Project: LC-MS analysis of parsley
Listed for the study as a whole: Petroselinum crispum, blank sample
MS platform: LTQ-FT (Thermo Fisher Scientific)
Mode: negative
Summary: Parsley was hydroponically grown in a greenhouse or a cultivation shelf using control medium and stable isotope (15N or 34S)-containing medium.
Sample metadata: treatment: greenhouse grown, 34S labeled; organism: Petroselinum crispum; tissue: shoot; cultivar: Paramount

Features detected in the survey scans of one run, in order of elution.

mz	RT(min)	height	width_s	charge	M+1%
445.1721	42.19	3.0e4	16	-	-
631.1885	42.19	2.9e4	20	1	30
809.2880	42.19	2.6e4	17	1	40
889.2622	42.19	2.5e4	13	1	45
589.2506	42.19	2.3e4	18	1	39
593.2820	42.19	2.1e4	30	1	22
891.3510	42.19	2.1e4	20	1	39
565.2508	42.22	6.2e4	26	1	24
835.3255	42.22	4.0e4	17	1	43
1127.3104	42.22	3.0e4	11	1	41
515.2715	42.22	2.7e4	15	1	29
1071.3576	42.22	2.1e4	11	1	55
548.1251	42.22	2.0e4	11	1	27
979.3666	42.26	9.0e4	13	1	50
969.4189	42.26	3.1e4	15	1	35
567.2090	42.26	2.2e4	15	1	25
371.1716	42.26	1.7e4	40	-	-
1035.3192	42.30	5.6e4	15	1	44
549.2196	42.30	4.2e4	17	1	24
971.4347	42.30	3.4e4	15	1	44
399.0938	42.30	2.9e4	19	1	21
543.2089	42.30	2.0e4	15	1	22
981.3822	42.33	9.1e4	13	1	46
593.2093	42.33	7.9e4	15	1	24
641.3035	42.33	7.0e4	25	1	32
433.2085	42.33	3.4e4	17	-	-
581.5905	42.33	1.8e4	17	-	-
973.4491	42.33	1.7e4	13	1	41
584.1627	42.37	4.0e4	16	1	23
861.4349	42.37	2.6e4	16	1	51
585.3134	42.37	2.3e4	12	-	-
579.1362	42.37	2.0e4	12	1	30
879.3878	42.40	3.9e4	16	1	41
381.1924	42.40	3.7e4	16	-	-
881.4038	42.40	3.1e4	12	1	59
797.3460	42.40	2.1e4	12	1	44
493.1931	42.44	9.4e4	12	1	22
469.1357	42.44	6.1e4	12	1	23
423.1303	42.44	4.9e4	12	1	20
651.2509	42.44	3.5e4	12	1	30
749.3608	42.44	2.0e4	8	-	-
613.2147	42.47	2.5e4	14	1	32
535.1828	42.47	2.3e4	10	-	-
585.1833	42.47	1.9e4	21	-	-
841.3148	42.47	1.8e4	10	-	-
657.2767	42.50	7.5e4	12	1	34
819.2933	42.50	5.4e4	10	1	37
709.1630	42.50	4.8e4	12	1	38
499.2407	42.50	2.1e4	14	-	-
453.2348	42.50	1.9e4	14	-	-
707.2933	42.50	1.8e4	10	-	-
659.2203	42.53	8.5e4	17	1	31
877.3725	42.53	5.0e4	17	1	47
871.3250	42.53	4.9e4	14	1	49
843.2581	42.53	4.4e4	14	1	37
581.5991	42.53	3.0e4	28	-	-
526.2119	42.53	2.8e4	21	-	-
552.5214	42.53	1.7e4	30	-	-
1035.2640	42.57	7.2e4	11	1	50
1015.3686	42.57	5.7e4	13	1	48
781.2208	42.57	4.8e4	17	1	29
893.3100	42.57	4.1e4	13	1	42
477.1411	42.57	2.8e4	13	1	26
1195.3756	42.57	2.5e4	11	1	83
765.3199	42.57	1.8e4	17	-	-
741.2625	42.61	1.0e5	27	1	37
827.2627	42.61	1.0e5	13	1	31
373.1874	42.61	8.3e4	24	1	20
713.3042	42.61	4.2e4	18	1	36
581.6169	42.61	4.0e4	25	-	-
650.0402	42.61	3.6e4	42	-	-
130.2414	42.61	3.5e4	9	-	-
526.2254	42.61	3.5e4	39	-	-
1107.3216	42.61	3.3e4	16	1	63
1023.2646	42.61	2.9e4	20	1	51
613.9324	42.61	2.7e4	13	-	-
1111.3913	42.61	2.7e4	13	1	59
690.6707	42.61	2.7e4	15	-	-
736.7162	42.61	2.5e4	23	-	-
777.3203	42.61	2.3e4	23	1	39
645.2048	42.61	2.3e4	17	1	40
651.1508	42.61	2.3e4	21	-	-
442.0339	42.61	1.8e4	13	-	-
501.1623	42.64	3.5e4	21	1	29
835.3621	42.64	3.3e4	16	1	46
863.4305	42.64	3.2e4	25	1	34
631.1888	42.64	2.4e4	20	-	-
419.1931	42.64	2.4e4	28	-	-
1105.0284	42.64	2.3e4	20	-	-
761.2526	42.64	2.0e4	18	-	-
651.1773	42.68	1.1e5	23	1	63
845.3475	42.68	9.8e4	14	1	44
589.1787	42.68	9.2e4	21	1	28
1069.3807	42.68	8.8e4	14	1	62
861.2844	42.68	7.9e4	14	1	40
367.1041	42.68	6.5e4	9	-	-
815.2633	42.68	5.9e4	18	1	45
581.6081	42.68	4.8e4	25	-	-
325.0855	42.68	4.7e4	21	1	27
526.2188	42.68	4.7e4	29	-	-
417.1774	42.68	4.5e4	26	1	21
650.0302	42.68	4.1e4	25	1	13
613.9172	42.68	3.6e4	9	-	-
1381.2722	42.68	3.0e4	20	-	-
690.6574	42.68	2.8e4	29	-	-
651.2187	42.68	2.8e4	18	1	35
442.0248	42.68	2.2e4	17	-	-
1021.3206	42.68	2.2e4	18	1	54
867.2218	42.68	2.1e4	14	1	43
409.2807	42.68	2.1e4	20	-	-
399.1304	42.68	1.9e4	21	-	-
305.0872	42.68	1.8e4	18	-	-
923.3210	42.72	7.9e4	18	1	52
130.2415	42.72	4.2e4	12	-	-
959.3423	42.72	4.0e4	16	1	47
652.2096	42.72	3.0e4	11	1	25
650.0180	42.72	2.7e4	16	-	-
633.2416	42.72	2.5e4	22	1	31
751.3043	42.72	2.2e4	26	1	44
704.1061	42.72	2.0e4	25	-	-
545.1892	42.72	1.9e4	16	-	-
690.6421	42.72	1.9e4	14	-	-
480.4510	42.72	1.8e4	18	-	-
1051.2974	42.76	3.6e4	21	1	58
480.4620	42.76	3.4e4	29	-	-
850.0357	42.76	1.9e4	27	-	-
685.3299	42.76	1.8e4	12	-	-
515.1418	42.80	6.3e4	16	1	19
805.3159	42.80	3.0e4	18	1	36
613.9234	42.80	2.9e4	35	-	-
721.2935	42.80	2.8e4	25	1	31
736.7016	42.80	2.6e4	27	-	-
673.1765	42.80	2.3e4	25	1	50
841.2063	42.80	2.2e4	14	-	-
857.2741	42.84	1.1e5	12	1	35
531.1731	42.84	6.5e4	16	1	23
861.2110	42.84	5.8e4	14	1	40
783.3128	42.84	4.8e4	14	1	41
779.3148	42.84	4.8e4	12	1	41
843.2947	42.84	4.6e4	12	1	44
757.2575	42.84	4.3e4	29	1	37
427.1982	42.84	4.0e4	14	-	-
833.3105	42.84	3.5e4	16	1	39
565.1574	42.84	2.4e4	16	-	-
429.2139	42.84	2.4e4	16	-	-
891.2588	42.84	2.3e4	14	-	-
883.2889	42.88	7.2e4	14	1	37
457.2119	42.88	5.6e4	14	1	18
871.2525	42.88	4.7e4	22	1	40
949.3006	42.88	3.6e4	14	1	42
965.2596	42.88	3.2e4	12	-	-
873.2700	42.88	2.7e4	14	1	34
735.2263	42.88	1.9e4	14	-	-
897.2315	42.91	5.8e4	11	1	41
719.2780	42.91	5.8e4	11	1	26
861.4136	42.91	4.8e4	15	1	49
371.1351	42.91	4.6e4	7	-	-
919.3110	42.91	4.0e4	26	1	41
454.1727	42.91	3.1e4	13	-	-
619.2251	42.91	2.2e4	15	1	36
639.1580	42.91	2.1e4	11	-	-
500.1783	42.91	2.0e4	13	-	-
865.4093	42.91	2.0e4	15	-	-
471.1879	42.91	1.8e4	26	-	-
697.2357	42.95	8.4e4	13	1	28
663.1939	42.95	7.4e4	13	1	27
557.1886	42.95	4.2e4	13	1	32
767.2783	42.95	3.2e4	13	1	38
547.1678	42.95	3.1e4	17	-	-
977.3704	42.95	2.1e4	17	1	60
341.1246	42.98	4.5e4	8	-	-
667.2251	42.98	3.5e4	14	1	35
393.1773	42.98	1.9e4	12	-	-
717.2625	42.98	1.9e4	33	1	35
526.2111	42.98	1.9e4	19	-	-
549.2200	43.01	4.6e4	19	1	26
875.3926	43.01	3.9e4	12	1	51
841.3510	43.01	3.7e4	10	1	35
441.1772	43.01	3.0e4	14	-	-
715.2466	43.01	2.6e4	17	1	38
827.2047	43.01	2.5e4	14	1	42
857.2001	43.01	2.1e4	12	1	43
337.0934	43.05	8.4e4	21	1	13
651.2679	43.05	5.0e4	17	1	33
533.2642	43.08	7.3e4	12	1	24
783.2361	43.08	6.9e4	14	1	34
341.1246	43.08	6.0e4	11	1	16
749.1943	43.08	5.7e4	14	1	39
833.3459	43.08	3.9e4	16	1	42
753.2259	43.08	3.9e4	14	1	38
631.2618	43.08	2.7e4	12	1	22
1005.3102	43.08	2.6e4	14	1	53
387.1302	43.08	2.2e4	14	-	-
1173.2966	43.08	2.1e4	12	1	48
1107.3208	43.08	2.1e4	12	1	52
957.2518	43.12	5.4e4	14	1	34
613.2145	43.12	4.9e4	14	1	24
649.2355	43.12	2.8e4	16	-	-
559.2980	43.12	1.8e4	14	-	-
655.2825	43.12	1.8e4	11	-	-
593.2821	43.15	4.4e4	22	1	24
1007.3619	43.15	2.3e4	16	1	49
581.6229	43.15	2.3e4	17	-	-
345.1559	43.15	2.3e4	16	-	-
837.3778	43.15	1.9e4	14	1	45
809.2882	43.15	1.9e4	33	1	50
959.3766	43.15	1.8e4	17	1	57
1011.3926	43.15	1.7e4	10	1	76
1093.2324	43.19	3.3e4	15	1	45
803.3352	43.19	2.5e4	15	1	45
526.2311	43.19	2.2e4	30	1	36
688.2250	43.22	5.0e4	10	-	-
977.4826	43.22	2.6e4	12	1	42
517.1204	43.22	2.4e4	17	1	28
1100.3269	43.22	2.3e4	12	1	59
451.1828	43.22	1.7e4	17	-	-
973.4497	43.25	6.0e4	15	1	57
629.2458	43.25	2.7e4	17	1	32
1143.3428	43.25	2.5e4	17	1	51
405.1772	43.25	2.4e4	15	-	-
581.6130	43.25	2.1e4	21	-	-
650.0326	43.25	2.0e4	12	-	-
873.3412	43.25	1.9e4	17	1	38
543.1726	43.29	5.6e4	14	1	24
771.1993	43.29	3.9e4	23	-	-
1095.4874	43.29	3.9e4	10	1	47
1137.2952	43.29	2.9e4	21	1	62
435.1303	43.29	2.3e4	16	-	-
1069.3064	43.29	2.1e4	15	1	50
617.2091	43.29	2.0e4	12	-	-
897.1943	43.29	1.7e4	12	-	-
881.4029	43.32	3.3e4	16	1	40
507.1996	43.32	2.1e4	25	1	41
526.2082	43.32	1.9e4	16	-	-
969.4191	43.36	6.3e4	20	1	40
789.2837	43.36	1.8e4	16	1	30
645.2041	43.40	3.3e4	16	1	35
529.1571	43.40	3.1e4	18	1	36
497.1671	43.40	2.7e4	12	1	28
535.1828	43.40	2.3e4	16	-	-
567.2664	43.40	1.8e4	12	-	-
591.2663	43.43	6.1e4	30	1	25
651.2509	43.43	1.7e4	12	1	36
517.1569	43.46	5.3e4	16	1	21
383.1352	43.46	4.8e4	8	-	-
809.3821	43.46	2.5e4	14	1	35
377.1822	43.46	2.3e4	18	1	22
729.1521	43.46	1.9e4	14	1	40
931.2888	43.46	1.9e4	14	1	61
637.1418	43.46	1.8e4	33	1	31
847.3255	43.49	1.1e5	14	1	37
1051.3882	43.49	9.3e4	14	1	44
688.2250	43.49	5.7e4	12	1	32
734.2305	43.49	5.6e4	12	1	35
341.1245	43.49	4.1e4	8	1	24
347.1716	43.49	3.8e4	14	1	15
925.3939	43.49	1.8e4	12	1	34
613.8988	43.49	1.7e4	32	-	-
1027.4031	43.53	6.5e4	16	1	51
581.5851	43.53	2.6e4	26	-	-
526.1970	43.53	2.4e4	24	-	-
650.0023	43.53	2.1e4	24	-	-
867.3659	43.53	1.9e4	12	1	48
613.8920	43.53	1.8e4	22	-	-
855.3883	43.53	1.8e4	28	1	50
480.4422	43.53	1.8e4	24	-	-
545.1885	43.56	7.6e4	16	1	23
1093.4356	43.56	6.6e4	12	1	51
383.1353	43.56	6.6e4	10	1	18
975.2999	43.56	6.2e4	14	1	46
547.2043	43.56	4.5e4	26	1	23
1179.3641	43.56	4.4e4	12	1	55
1069.4516	43.56	3.2e4	12	1	60
825.2108	43.56	3.0e4	16	1	45
565.1814	43.56	2.8e4	22	1	35
463.1827	43.59	7.7e4	16	1	23
889.3724	43.59	7.2e4	12	1	40
913.3730	43.59	3.1e4	14	1	49
771.2360	43.59	2.4e4	16	-	-
783.2360	43.59	2.3e4	18	1	39
650.0090	43.59	2.1e4	26	-	-
897.4351	43.59	1.8e4	12	1	53
983.3816	43.59	1.8e4	10	1	43
977.2579	43.62	6.5e4	12	1	44
433.2086	43.62	3.3e4	18	1	26
349.1873	43.62	2.8e4	14	-	-
387.0936	43.62	2.2e4	16	-	-
395.1928	43.62	2.0e4	18	-	-
581.5964	43.66	2.1e4	19	-	-
335.1716	43.66	1.9e4	20	-	-
989.3309	43.69	4.5e4	12	1	46
711.1784	43.69	4.2e4	12	1	31
443.1929	43.69	3.4e4	17	1	18
1059.3213	43.69	2.7e4	15	1	49
973.3930	43.69	2.2e4	12	1	47
429.2137	43.69	2.0e4	16	-	-
584.1628	43.69	1.8e4	15	-	-
695.2298	43.72	4.6e4	13	1	33
693.2335	43.72	3.2e4	13	1	31
855.2584	43.72	3.0e4	10	1	44
439.2189	43.72	2.2e4	15	-	-
521.2034	43.76	1.1e5	13	1	25
651.2677	43.76	4.5e4	17	1	40
619.1882	43.76	3.9e4	15	1	25
581.1884	43.76	2.6e4	17	1	33
357.0819	43.76	2.5e4	17	1	18
485.2247	43.76	2.3e4	17	1	25
526.2091	43.76	2.1e4	17	-	-
901.2994	43.80	4.5e4	15	1	42
931.3457	43.80	3.9e4	19	1	48
991.3459	43.80	3.8e4	13	1	49
413.1458	43.80	2.4e4	21	1	18
827.2246	43.80	2.2e4	13	1	38
355.0862	43.80	1.9e4	17	-	-
649.2356	43.80	1.8e4	17	1	31
613.9090	43.80	1.7e4	23	-	-
857.4033	43.84	1.0e5	35	1	41
465.2711	43.84	9.4e4	13	1	20
397.2084	43.84	8.6e4	17	1	15
639.1574	43.84	5.5e4	15	1	31
935.4133	43.84	3.4e4	13	1	50
325.0933	43.84	2.7e4	29	-	-
593.1519	43.84	1.9e4	11	-	-
551.2355	43.87	2.0e4	42	-	-
1079.2904	43.87	1.7e4	11	1	39
595.2249	43.91	5.2e4	38	1	25
581.3186	43.91	3.7e4	42	1	26
887.3199	43.91	3.7e4	13	1	36
581.6229	43.91	1.8e4	19	-	-
637.1417	43.94	6.2e4	15	1	24
1017.4399	43.94	2.4e4	18	1	64
535.3131	43.94	2.1e4	42	1	31
1041.2517	43.94	2.0e4	15	1	51
373.1872	43.98	3.8e4	17	1	18
417.1772	43.98	3.3e4	17	-	-
647.2197	44.01	4.5e4	13	1	26
572.2357	44.01	3.4e4	15	1	29
923.3045	44.05	1.0e5	13	1	44
893.2937	44.05	5.0e4	13	1	30
547.1314	44.05	4.2e4	18	1	19
727.3029	44.05	3.4e4	18	1	31
711.3450	44.05	3.4e4	20	1	28
631.2613	44.05	1.8e4	18	1	41
414.1773	44.05	1.8e4	13	-	-
567.2664	44.09	7.0e4	13	1	24
665.3032	44.09	3.5e4	35	1	30
725.2681	44.09	2.5e4	18	1	51
461.2398	44.09	2.4e4	18	1	17
503.1414	44.09	2.0e4	20	-	-
521.2610	44.09	1.8e4	13	1	45
519.1725	44.13	4.0e4	18	1	22
645.2044	44.13	1.7e4	16	1	37
569.2245	44.16	7.7e4	13	1	23
523.2192	44.16	6.8e4	13	1	23
787.2095	44.16	5.1e4	16	1	38
369.1196	44.16	2.5e4	16	1	20
625.3082	44.16	2.3e4	42	1	29
431.0990	44.16	2.1e4	16	-	-
537.3287	44.16	2.0e4	66	-	-
429.2135	44.16	1.8e4	16	-	-
573.1831	44.20	1.1e5	13	1	24
545.2248	44.20	4.4e4	16	1	31
413.1094	44.20	2.0e4	16	-	-
311.0988	44.24	5.7e4	13	1	7
619.2611	44.24	2.3e4	22	1	34
564.2306	44.24	1.8e4	13	-	-
917.4038	44.27	6.5e4	11	1	43
619.1885	44.27	6.2e4	16	1	27
999.4089	44.27	4.4e4	13	1	50
371.1716	44.27	4.3e4	20	1	17
613.1780	44.27	2.4e4	29	1	27
681.2250	44.27	2.0e4	13	-	-
857.3458	44.31	1.0e5	13	1	41
415.1615	44.31	3.1e4	22	1	20
647.2924	44.31	1.9e4	13	1	37
771.2723	44.35	5.7e4	16	1	39
535.1828	44.35	4.3e4	18	1	27
875.2989	44.35	3.7e4	13	1	37
853.2783	44.35	3.4e4	13	1	42
729.3917	44.35	2.0e4	22	1	36
995.3416	44.35	1.9e4	11	1	48
711.2147	44.39	9.8e4	15	1	33
591.1725	44.39	4.3e4	34	1	34
269.1035	44.39	2.7e4	20	-	-
355.1039	44.39	2.6e4	18	-	-
361.1509	44.39	2.4e4	24	1	19
533.1882	44.39	1.8e4	18	1	23
581.6147	44.39	1.8e4	24	-	-
349.1132	44.43	8.3e4	9	-	-
715.3764	44.43	5.1e4	13	1	31
343.0687	44.43	4.5e4	7	1	16
821.3818	44.46	4.9e4	11	1	35
699.1796	44.46	4.8e4	13	1	35
717.2619	44.46	1.9e4	17	1	33
433.1146	44.50	5.8e4	15	1	19
935.2464	44.50	3.2e4	13	1	62
809.3470	44.50	2.8e4	13	1	25
631.1888	44.50	2.5e4	15	1	32
705.2242	44.50	2.3e4	13	1	31
373.1509	44.50	1.8e4	15	-	-
